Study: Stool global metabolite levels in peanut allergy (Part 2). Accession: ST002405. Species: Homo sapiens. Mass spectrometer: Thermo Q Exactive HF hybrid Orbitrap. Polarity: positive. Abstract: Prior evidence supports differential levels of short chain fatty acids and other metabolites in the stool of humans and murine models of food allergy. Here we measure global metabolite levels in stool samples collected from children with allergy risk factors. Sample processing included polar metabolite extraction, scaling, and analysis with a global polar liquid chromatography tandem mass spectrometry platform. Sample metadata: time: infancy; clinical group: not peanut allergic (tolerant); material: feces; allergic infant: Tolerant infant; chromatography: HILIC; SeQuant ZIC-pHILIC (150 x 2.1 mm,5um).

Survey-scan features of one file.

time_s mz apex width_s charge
226 281.183 8.4e4 7 -
227 386.163 2.6e5 21 1
227 218.158 2.1e5 15 -
227 136.022 1.5e5 12 -
227 211.097 1.4e5 21 -
227 261.124 1.4e5 16 -
227 131.118 1.3e5 11 -
227 198.076 8.6e4 13 -
229 156.102 6.0e5 24 -
229 428.329 1.3e5 12 -
229 198.113 1.1e5 11 -
229 159.065 9.7e4 16 -
229 258.098 9.3e4 11 -
229 186.076 9.3e4 13 -
229 474.184 8.5e4 21 -
230 168.113 2.6e5 21 -
230 323.161 1.9e5 15 -
230 142.087 1.8e5 21 -
230 231.134 1.4e5 22 -
230 301.163 1.2e5 20 -
230 218.102 9.4e4 24 -
230 187.097 8.5e4 26 -
231 154.087 5.7e5 15 -
231 171.113 5.1e5 38 -
231 318.190 3.9e5 22 1
231 219.113 2.0e5 22 -
231 146.981 1.7e5 23 -
231 368.114 1.6e5 21 1
231 130.086 1.4e5 40 -
231 364.271 1.4e5 20 -
231 155.118 1.1e5 12 -
231 247.167 1.1e5 18 -
231 258.096 1.1e5 19 -
231 137.060 1.0e5 13 -
231 322.223 1.0e5 16 -
231 157.086 8.7e4 24 -
231 210.076 8.2e4 20 -
233 174.055 5.5e5 25 1
233 348.037 2.0e5 18 1
233 74.097 1.8e5 30 -
